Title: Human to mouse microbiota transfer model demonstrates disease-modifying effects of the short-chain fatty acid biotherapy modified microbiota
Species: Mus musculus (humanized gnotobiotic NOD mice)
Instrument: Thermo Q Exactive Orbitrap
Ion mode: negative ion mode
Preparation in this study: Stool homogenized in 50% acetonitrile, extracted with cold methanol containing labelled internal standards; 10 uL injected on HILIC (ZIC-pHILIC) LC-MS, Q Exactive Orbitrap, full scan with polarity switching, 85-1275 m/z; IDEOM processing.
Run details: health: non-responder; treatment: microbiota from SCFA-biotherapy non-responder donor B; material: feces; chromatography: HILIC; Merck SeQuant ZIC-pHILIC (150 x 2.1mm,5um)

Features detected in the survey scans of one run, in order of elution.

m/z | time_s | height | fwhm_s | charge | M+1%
146.055 | 897 | 1.2e6 | 15 | - | -
184.001 | 897 | 8.8e5 | 18 | - | -
196.061 | 897 | 7.0e5 | 21 | - | -
241.002 | 897 | 5.3e5 | 16 | - | -
248.023 | 897 | 4.3e5 | 20 | - | -
330.096 | 897 | 3.7e5 | 16 | - | -
213.040 | 898 | 4.8e5 | 35 | - | -
391.172 | 898 | 4.1e5 | 21 | - | -
430.230 | 898 | 4.0e5 | 19 | - | -
417.235 | 898 | 3.0e5 | 13 | - | -
87.009 | 899 | 3.4e5 | 52 | - | -
464.214 | 899 | 2.8e5 | 16 | - | -
280.049 | 899 | 2.5e5 | 34 | - | -
223.028 | 900 | 1.5e6 | 22 | - | -
274.104 | 900 | 1.5e6 | 20 | - | -
173.093 | 900 | 8.0e5 | 16 | - | -
355.150 | 900 | 6.9e5 | 13 | - | -
445.156 | 900 | 4.4e5 | 27 | - | -
94.030 | 900 | 3.4e5 | 17 | - | -
488.162 | 900 | 3.2e5 | 22 | - | -
313.114 | 900 | 3.0e5 | 26 | - | -
344.110 | 901 | 4.2e5 | 31 | - | -
188.068 | 901 | 4.0e5 | 17 | - | -
273.073 | 901 | 3.9e5 | 26 | - | -
237.124 | 901 | 2.6e5 | 20 | - | -
188.104 | 901 | 1.2e6 | 15 | - | -
346.126 | 901 | 9.8e5 | 16 | - | -
207.051 | 901 | 8.4e5 | 37 | - | -
359.062 | 901 | 4.2e5 | 24 | - | -
144.078 | 901 | 3.4e5 | 14 | - | -
347.157 | 901 | 3.0e5 | 14 | - | -
468.170 | 901 | 2.6e5 | 23 | - | -
124.040 | 902 | 2.0e6 | 20 | 1 | 9
199.025 | 902 | 8.7e5 | 26 | - | -
293.123 | 902 | 6.0e5 | 13 | - | -
306.119 | 902 | 3.3e5 | 32 | - | -
296.161 | 902 | 3.3e5 | 15 | - | -
218.039 | 902 | 2.8e5 | 23 | - | -
126.056 | 902 | 2.8e5 | 32 | - | -
167.043 | 903 | 9.0e5 | 14 | - | -
141.017 | 903 | 4.7e5 | 17 | - | -
113.024 | 904 | 1.8e6 | 52 | - | -
101.024 | 904 | 1.5e6 | 55 | - | -
119.035 | 904 | 1.1e6 | 49 | - | -
143.035 | 904 | 9.8e5 | 54 | - | -
152.072 | 904 | 9.4e5 | 16 | - | -
227.039 | 904 | 7.3e5 | 20 | - | -
378.103 | 904 | 4.9e5 | 18 | - | -
325.126 | 904 | 3.8e5 | 8 | - | -
240.026 | 904 | 2.6e5 | 10 | - | -
90.971 | 905 | 1.2e6 | 11 | - | -
229.035 | 905 | 6.7e5 | 28 | - | -
127.051 | 905 | 6.0e5 | 15 | - | -
125.024 | 905 | 3.6e5 | 62 | - | -
317.147 | 905 | 2.7e5 | 15 | - | -
270.073 | 905 | 2.6e5 | 26 | - | -
89.024 | 906 | 1.9e6 | 11 | - | -
456.250 | 906 | 5.7e5 | 49 | 1 | 28
403.147 | 906 | 4.4e5 | 19 | - | -
149.045 | 906 | 3.8e5 | 56 | - | -
401.129 | 906 | 3.1e5 | 26 | - | -
153.018 | 906 | 2.5e5 | 21 | - | -
284.044 | 907 | 8.7e5 | 36 | - | -
451.193 | 907 | 4.5e5 | 53 | - | -
359.120 | 907 | 4.0e5 | 11 | - | -
172.061 | 907 | 2.9e5 | 26 | - | -
162.041 | 907 | 2.5e5 | 16 | - | -
491.266 | 908 | 7.6e5 | 74 | - | -
423.119 | 908 | 2.7e5 | 23 | - | -
290.100 | 908 | 2.6e5 | 26 | - | -
160.061 | 909 | 2.1e6 | 23 | - | -
343.994 | 909 | 1.5e6 | 48 | 1 | 18
319.133 | 909 | 6.6e5 | 16 | 1 | 20
332.146 | 909 | 6.6e5 | 32 | - | -
283.105 | 909 | 4.5e5 | 26 | - | -
314.087 | 909 | 3.9e5 | 17 | - | -
338.087 | 909 | 3.8e5 | 15 | - | -
310.068 | 909 | 3.5e5 | 16 | - | -
132.045 | 909 | 3.3e5 | 16 | - | -
291.120 | 909 | 3.0e5 | 44 | - | -
277.104 | 909 | 2.6e5 | 22 | - | -
247.093 | 910 | 1.1e6 | 20 | 1 | 16
379.135 | 910 | 7.0e5 | 23 | - | -
245.066 | 910 | 6.1e5 | 29 | - | -
357.142 | 910 | 4.3e5 | 21 | - | -
242.187 | 910 | 3.7e5 | 19 | - | -
286.078 | 910 | 3.1e5 | 43 | - | -
373.160 | 911 | 6.6e5 | 20 | - | -
312.094 | 911 | 3.8e5 | 16 | - | -
313.097 | 911 | 3.0e5 | 11 | - | -
211.001 | 911 | 7.4e5 | 21 | - | -
374.169 | 912 | 7.7e5 | 16 | 1 | 19
401.156 | 912 | 6.5e5 | 17 | - | -
261.072 | 912 | 4.5e5 | 16 | - | -
356.121 | 912 | 3.9e5 | 28 | - | -
115.040 | 912 | 3.5e5 | 25 | - | -
132.039 | 912 | 3.1e5 | 16 | - | -
254.123 | 912 | 3.0e5 | 15 | - | -
265.056 | 913 | 1.7e6 | 16 | 1 | 8
479.199 | 913 | 6.9e5 | 17 | 1 | 21
218.029 | 913 | 5.3e5 | 13 | - | -
114.019 | 913 | 4.8e5 | 25 | - | -
354.993 | 913 | 3.2e5 | 14 | - | -
437.140 | 913 | 3.0e5 | 25 | - | -
287.050 | 913 | 2.9e5 | 9 | - | -
132.012 | 913 | 2.9e5 | 17 | - | -
356.992 | 913 | 2.7e5 | 12 | - | -
382.059 | 914 | 3.0e5 | 17 | - | -
221.030 | 914 | 2.6e5 | 18 | - | -
154.012 | 915 | 2.5e6 | 17 | 1 | 6
253.119 | 915 | 2.2e6 | 16 | - | -
171.006 | 915 | 1.5e6 | 15 | - | -
159.030 | 915 | 1.1e6 | 25 | - | -
329.066 | 915 | 5.4e5 | 19 | - | -
189.040 | 915 | 5.0e5 | 46 | - | -
229.012 | 915 | 3.1e5 | 11 | - | -
229.046 | 916 | 9.3e5 | 16 | - | -
352.997 | 916 | 6.1e5 | 16 | - | -
187.988 | 916 | 5.3e5 | 15 | - | -
172.010 | 916 | 4.8e5 | 14 | - | -
190.072 | 916 | 4.8e5 | 16 | - | -
157.014 | 916 | 4.7e5 | 21 | - | -
289.056 | 916 | 3.4e5 | 42 | - | -
216.013 | 916 | 3.4e5 | 12 | - | -
115.004 | 917 | 1.2e6 | 19 | - | -
379.172 | 917 | 3.6e5 | 23 | - | -
329.111 | 917 | 2.8e5 | 12 | - | -
193.017 | 918 | 7.9e5 | 20 | - | -
374.132 | 918 | 4.6e5 | 16 | - | -
171.030 | 918 | 3.9e5 | 23 | - | -
409.146 | 918 | 3.7e5 | 17 | - | -
318.082 | 918 | 3.6e5 | 26 | - | -
290.044 | 918 | 3.6e5 | 17 | - | -
132.020 | 918 | 2.9e5 | 13 | - | -
201.051 | 918 | 2.8e5 | 13 | - | -
217.083 | 919 | 2.7e6 | 35 | 1 | 9
305.135 | 919 | 2.5e6 | 21 | 1 | 15
169.986 | 919 | 5.9e5 | 16 | - | -
321.116 | 919 | 4.5e5 | 16 | - | -
132.047 | 919 | 2.5e5 | 12 | - | -
282.065 | 920 | 6.4e5 | 16 | - | -
437.177 | 920 | 3.4e5 | 15 | - | -
142.051 | 921 | 1.0e6 | 31 | - | -
251.023 | 921 | 9.7e5 | 18 | - | -
334.033 | 921 | 8.9e5 | 14 | - | -
255.072 | 921 | 4.2e5 | 16 | - | -
408.096 | 921 | 2.9e5 | 16 | - | -
230.030 | 922 | 2.2e6 | 15 | 1 | 10
336.093 | 922 | 8.1e5 | 36 | - | -
244.059 | 922 | 4.9e5 | 34 | - | -
486.091 | 922 | 4.4e5 | 18 | - | -
458.142 | 922 | 2.6e5 | 9 | - | -
246.044 | 922 | 1.4e6 | 24 | - | -
198.041 | 922 | 9.6e5 | 17 | - | -
253.057 | 922 | 6.7e5 | 36 | - | -
448.156 | 922 | 6.7e5 | 17 | - | -
131.046 | 922 | 5.0e5 | 14 | - | -
194.032 | 922 | 3.8e5 | 21 | - | -
264.109 | 923 | 2.7e6 | 19 | 1 | 12
317.110 | 923 | 1.4e6 | 18 | 1 | 14
259.046 | 923 | 6.5e5 | 21 | - | -
126.020 | 923 | 3.6e5 | 14 | - | -
174.062 | 923 | 3.0e5 | 14 | - | -
258.109 | 923 | 2.7e5 | 16 | - | -
377.156 | 923 | 2.5e5 | 21 | - | -
243.051 | 924 | 9.3e5 | 19 | - | -
323.028 | 924 | 9.1e5 | 14 | - | -
137.054 | 924 | 7.0e5 | 14 | 1 | 15
200.068 | 924 | 4.8e5 | 15 | - | -
202.036 | 924 | 4.2e5 | 19 | - | -
407.166 | 924 | 3.3e5 | 21 | - | -
307.151 | 924 | 2.7e5 | 24 | - | -
102.056 | 925 | 5.9e5 | 16 | - | -
430.157 | 925 | 5.0e5 | 16 | - | -
301.079 | 925 | 4.4e5 | 38 | - | -
347.122 | 925 | 3.5e5 | 23 | - | -
279.018 | 926 | 2.8e5 | 22 | - | -
247.046 | 927 | 5.7e5 | 36 | - | -
476.152 | 927 | 5.2e5 | 20 | - | -
405.071 | 927 | 2.8e5 | 15 | - | -
973.186 | 928 | 2.9e5 | 15 | - | -
206.997 | 929 | 8.4e5 | 18 | - | -
274.056 | 929 | 6.8e5 | 17 | - | -
166.014 | 929 | 6.3e5 | 15 | - | -
244.046 | 929 | 4.3e5 | 24 | - | -
146.082 | 929 | 4.1e5 | 14 | - | -
371.121 | 929 | 2.8e5 | 15 | - | -
402.104 | 930 | 1.8e6 | 19 | 1 | 23
365.120 | 930 | 8.4e5 | 20 | - | -
356.098 | 930 | 6.2e5 | 18 | - | -
225.099 | 930 | 2.8e5 | 17 | - | -
246.146 | 930 | 2.8e5 | 11 | - | -
330.129 | 930 | 2.7e5 | 21 | - | -
323.724 | 930 | 2.5e5 | 20 | - | -
258.038 | 931 | 1.3e6 | 15 | - | -
293.099 | 931 | 6.3e5 | 14 | - | -
182.046 | 931 | 3.3e5 | 23 | - | -
278.088 | 931 | 3.2e5 | 19 | - | -
274.104 | 932 | 1.4e6 | 21 | - | -
317.054 | 932 | 4.8e5 | 14 | - | -
